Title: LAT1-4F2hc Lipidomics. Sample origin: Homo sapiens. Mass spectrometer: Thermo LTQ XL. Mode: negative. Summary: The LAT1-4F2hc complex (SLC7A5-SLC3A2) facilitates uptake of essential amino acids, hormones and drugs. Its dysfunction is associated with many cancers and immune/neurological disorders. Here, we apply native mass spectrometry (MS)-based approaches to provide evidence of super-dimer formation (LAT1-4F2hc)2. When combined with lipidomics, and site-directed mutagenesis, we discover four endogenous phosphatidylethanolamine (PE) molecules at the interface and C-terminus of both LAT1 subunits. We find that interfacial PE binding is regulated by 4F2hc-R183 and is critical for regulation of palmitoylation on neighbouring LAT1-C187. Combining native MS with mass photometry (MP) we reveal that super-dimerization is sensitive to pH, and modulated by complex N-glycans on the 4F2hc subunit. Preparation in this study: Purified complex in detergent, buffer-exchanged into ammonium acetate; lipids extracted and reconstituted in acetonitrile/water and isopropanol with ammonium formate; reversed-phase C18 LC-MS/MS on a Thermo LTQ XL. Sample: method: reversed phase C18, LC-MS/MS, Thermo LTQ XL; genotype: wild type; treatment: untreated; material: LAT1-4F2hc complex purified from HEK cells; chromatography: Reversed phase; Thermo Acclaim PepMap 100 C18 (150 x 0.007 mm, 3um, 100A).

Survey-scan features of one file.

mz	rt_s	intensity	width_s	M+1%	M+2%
684.603	1550	1.2e6	36	50	32
711.620	1550	1.6e5	36	35	-
694.630	1550	1.6e5	36	-	-
872.632	1550	7.3e4	54	42	-
1191.772	1569	1.5e5	45	65	26
1213.754	1569	8.7e4	45	56	-
695.624	1569	7.9e4	45	35	-
595.383	1569	7.1e4	45	69	-
812.647	1569	6.0e4	45	-	-
668.608	1578	7.6e5	45	45	26
678.635	1578	1.5e5	45	42	-
1199.552	1614	2.1e5	1315	59	38
505.494	1665	5.4e4	33	-	-
1037.770	1726	5.2e4	46	70	-
1165.581	1744	8.4e4	691	32	-
1163.576	1790	4.0e5	691	59	-
1026.801	1827	5.6e4	66	67	21
1317.874	1827	5.1e4	47	77	27
1365.872	1836	9.5e4	47	77	39
671.441	1836	8.2e4	47	78	-
1343.890	1846	1.7e5	47	83	36
1345.909	1961	2.8e5	38	81	31
1367.890	1961	1.7e5	38	83	41
672.450	1961	1.3e5	38	84	-
1425.847	1961	6.7e4	38	71	-
1371.927	1971	1.5e6	48	84	36
1393.906	1971	9.1e5	38	80	32
685.459	1971	6.0e5	38	86	-
1451.863	1971	3.6e5	38	81	52
1509.821	1971	1.6e5	38	76	81
1567.780	1971	8.1e4	38	71	108
1461.892	1971	7.9e4	38	93	30
1054.833	1980	5.5e4	39	-	-
1397.939	2000	2.0e5	39	83	-
1419.918	2000	1.1e5	48	83	-
698.465	2000	6.9e4	39	80	-
1477.878	2000	5.2e4	39	95	-
1373.942	2047	4.1e5	37	79	32
1395.924	2047	2.2e5	37	86	-
686.466	2047	1.1e5	37	76	-
1453.878	2047	8.5e4	37	-	-
1557.909	2047	6.9e4	37	85	-
1605.839	2047	5.4e4	37	78	87
1399.960	2056	3.2e6	47	85	44
1421.938	2056	2.0e6	47	87	42
699.475	2056	9.6e5	47	91	-
1479.896	2056	9.6e5	47	82	58
1537.852	2056	3.8e5	47	83	88
1489.923	2056	1.7e5	47	95	40
1595.810	2056	1.6e5	37	84	-
1655.766	2056	1.1e5	37	71	63
1547.880	2056	1.0e5	37	86	53
1653.769	2056	6.2e4	37	93	-
1425.970	2075	3.8e5	38	88	-
1447.949	2075	2.3e5	38	89	-
1505.910	2075	1.0e5	38	90	-
712.480	2075	8.1e4	38	86	-
1414.974	2094	5.2e4	29	50	-
1402.976	2113	3.8e5	38	44	13
1424.957	2113	2.1e5	38	-	-
700.983	2113	8.0e4	38	-	-
1585.939	2113	5.6e4	38	97	-
1427.990	2122	2.7e6	47	88	46
1449.969	2122	1.7e6	47	89	44
1507.926	2122	7.9e5	38	91	57
713.490	2122	7.3e5	38	92	-
1565.884	2122	3.3e5	38	82	87
1623.839	2122	1.4e5	57	91	-
1517.951	2122	1.4e5	57	93	45
1683.798	2122	1.0e5	57	71	55
1575.910	2122	7.8e4	38	95	68
1681.798	2122	6.5e4	38	74	-
1741.756	2122	5.9e4	38	55	78
1454.000	2132	2.4e5	38	94	-
1475.981	2132	1.5e5	47	92	-
1533.938	2132	6.9e4	37	95	-
1456.018	2170	9.4e5	38	88	41
1477.998	2170	5.9e5	38	87	40
1535.956	2170	2.4e5	38	92	60
727.504	2170	1.5e5	38	104	-
1593.915	2170	1.1e5	38	86	95
1403.986	2170	6.5e4	38	98	-
1651.872	2170	5.9e4	38	84	-
560.587	2244	6.5e4	373	-	-
502.629	2250	8.8e4	441	-	-
442.673	2255	7.2e4	482	-	-
504.626	2256	6.2e4	454	-	-
562.584	2256	5.3e4	394	-	-
444.670	2261	8.4e4	425	-	-
500.632	2261	6.5e4	454	-	-
1399.789	2646	1.8e5	7	-	-
1400.125	2646	1.7e5	6	-	-
1177.554	2840	1.1e5	164	63	-
